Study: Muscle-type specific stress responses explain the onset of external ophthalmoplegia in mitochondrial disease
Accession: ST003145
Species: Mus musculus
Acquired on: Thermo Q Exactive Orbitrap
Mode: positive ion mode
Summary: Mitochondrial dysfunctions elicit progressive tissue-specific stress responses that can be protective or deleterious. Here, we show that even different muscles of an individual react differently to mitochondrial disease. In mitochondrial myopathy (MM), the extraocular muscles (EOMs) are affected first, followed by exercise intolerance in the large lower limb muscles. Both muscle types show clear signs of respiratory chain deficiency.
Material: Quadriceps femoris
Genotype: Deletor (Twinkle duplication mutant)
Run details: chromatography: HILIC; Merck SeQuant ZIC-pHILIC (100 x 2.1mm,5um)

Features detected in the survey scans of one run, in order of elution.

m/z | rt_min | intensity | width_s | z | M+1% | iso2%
158.154 | 9.73 | 2.3e5 | 12 | - | - | -
60.081 | 9.73 | 2.2e5 | 7 | - | - | -
247.140 | 9.75 | 1.6e6 | 8 | 1 | 18 | -
59.061 | 9.75 | 1.4e6 | 16 | - | - | -
171.149 | 9.75 | 5.6e5 | 27 | - | - | -
397.810 | 9.75 | 3.9e5 | 6 | - | - | -
86.096 | 9.75 | 2.7e5 | 7 | - | - | -
60.045 | 9.75 | 2.1e5 | 20 | - | - | -
503.800 | 9.75 | 1.9e5 | 5 | - | - | -
341.844 | 9.77 | 1.4e6 | 5 | - | - | -
401.846 | 9.77 | 1.4e6 | 6 | - | - | -
439.802 | 9.77 | 1.2e6 | 6 | - | - | -
395.812 | 9.77 | 8.5e5 | 7 | - | - | -
230.922 | 9.77 | 8.1e5 | 6 | - | - | -
104.107 | 9.77 | 7.2e5 | 5 | - | - | -
441.800 | 9.77 | 5.4e5 | 6 | - | - | -
501.803 | 9.77 | 5.4e5 | 6 | - | - | -
334.022 | 9.77 | 5.4e5 | 6 | - | - | -
539.759 | 9.77 | 4.7e5 | 5 | - | - | -
601.759 | 9.77 | 3.7e5 | 3 | - | - | -
403.844 | 9.77 | 3.2e5 | 5 | - | - | -
303.888 | 9.77 | 2.9e5 | 6 | - | - | -
327.008 | 9.77 | 1.8e5 | 10 | - | - | -
292.212 | 9.77 | 1.8e5 | 10 | - | - | -
383.836 | 9.77 | 1.6e5 | 5 | - | - | -
289.130 | 9.77 | 1.6e5 | 5 | - | - | -
433.978 | 9.77 | 1.5e5 | 5 | - | - | -
148.043 | 9.77 | 1.3e5 | 7 | - | - | -
259.898 | 9.79 | 2.7e6 | 6 | - | - | -
245.924 | 9.79 | 2.5e6 | 7 | - | - | -
459.036 | 9.79 | 2.2e6 | 6 | - | - | -
283.880 | 9.79 | 1.9e6 | 6 | - | - | -
464.861 | 9.79 | 1.8e6 | 5 | - | - | -
420.871 | 9.79 | 1.5e6 | 6 | - | - | -
553.169 | 9.79 | 1.0e6 | 5 | - | - | -
301.890 | 9.79 | 9.5e5 | 6 | - | - | -
502.817 | 9.79 | 9.1e5 | 5 | - | - | -
422.868 | 9.79 | 6.9e5 | 5 | - | - | -
564.817 | 9.79 | 5.4e5 | 5 | - | - | -
466.858 | 9.79 | 4.9e5 | 5 | - | - | -
285.877 | 9.79 | 4.1e5 | 6 | - | - | -
185.960 | 9.79 | 4.0e5 | 9 | - | - | -
177.069 | 9.79 | 3.3e5 | 13 | - | - | -
446.159 | 9.79 | 2.8e5 | 9 | - | - | -
236.992 | 9.79 | 2.5e5 | 6 | - | - | -
175.071 | 9.79 | 1.8e5 | 8 | - | - | -
71.073 | 9.79 | 1.5e5 | 6 | - | - | -
306.264 | 9.79 | 1.4e5 | 14 | - | - | -
527.875 | 9.80 | 2.2e6 | 5 | - | - | -
284.107 | 9.80 | 2.0e6 | 8 | 1 | 9 | -
408.894 | 9.80 | 1.8e6 | 6 | - | - | -
491.916 | 9.80 | 1.0e6 | 6 | - | - | -
529.872 | 9.80 | 9.3e5 | 5 | - | - | -
652.890 | 9.80 | 8.1e5 | 6 | - | - | -
258.132 | 9.80 | 7.1e5 | 6 | - | - | -
262.103 | 9.80 | 6.1e5 | 6 | - | - | -
283.110 | 9.80 | 6.0e5 | 8 | - | - | -
533.909 | 9.80 | 5.5e5 | 7 | - | - | -
584.052 | 9.80 | 4.4e5 | 6 | - | - | -
410.891 | 9.80 | 3.9e5 | 5 | - | - | -
368.899 | 9.80 | 3.8e5 | 5 | - | - | -
370.938 | 9.80 | 3.4e5 | 6 | - | - | -
247.922 | 9.80 | 3.4e5 | 7 | - | - | -
72.081 | 9.80 | 3.2e5 | 26 | - | - | -
98.984 | 9.80 | 3.2e5 | 9 | - | - | -
245.081 | 9.80 | 2.9e5 | 8 | - | - | -
84.064 | 9.80 | 2.1e5 | 15 | - | - | -
361.087 | 9.80 | 1.9e5 | 5 | - | - | -
128.026 | 9.82 | 2.2e6 | 5 | - | - | -
614.933 | 9.82 | 1.4e6 | 6 | - | - | -
421.081 | 9.82 | 1.2e6 | 6 | - | - | -
125.000 | 9.82 | 1.1e6 | 8 | - | - | -
328.946 | 9.82 | 1.1e6 | 7 | - | - | -
104.107 | 9.82 | 1.0e6 | 7 | - | - | -
64.526 | 9.82 | 7.1e5 | 9 | - | - | -
362.084 | 9.82 | 6.0e5 | 9 | - | - | -
616.930 | 9.82 | 5.7e5 | 6 | - | - | -
86.096 | 9.82 | 4.3e5 | 6 | - | - | -
546.095 | 9.82 | 4.1e5 | 5 | - | - | -
128.076 | 9.82 | 3.3e5 | 9 | - | - | -
202.933 | 9.82 | 2.9e5 | 6 | - | - | -
58.065 | 9.82 | 2.8e5 | 7 | - | - | -
217.107 | 9.82 | 2.6e5 | 17 | - | - | -
205.928 | 9.82 | 2.0e5 | 7 | - | - | -
184.073 | 9.84 | 2.3e6 | 9 | - | - | -
259.108 | 9.84 | 1.6e6 | 9 | - | - | -
701.992 | 9.84 | 1.1e6 | 8 | - | - | -
620.968 | 9.84 | 7.2e5 | 7 | - | - | -
739.948 | 9.84 | 6.6e5 | 7 | - | - | -
58.065 | 9.84 | 6.0e5 | 7 | - | - | -
703.990 | 9.84 | 5.4e5 | 7 | - | - | -
60.081 | 9.84 | 5.3e5 | 13 | - | - | -
495.953 | 9.84 | 4.8e5 | 6 | - | - | -
164.977 | 9.84 | 4.8e5 | 10 | - | - | -
174.087 | 9.84 | 3.0e5 | 12 | - | - | -
261.605 | 9.84 | 1.8e5 | 7 | - | - | -
255.145 | 9.86 | 2.3e6 | 7 | - | - | -
726.543 | 9.86 | 6.3e5 | 7 | - | - | -
332.982 | 9.86 | 4.3e5 | 10 | - | - | -
457.997 | 9.86 | 3.6e5 | 7 | - | - | -
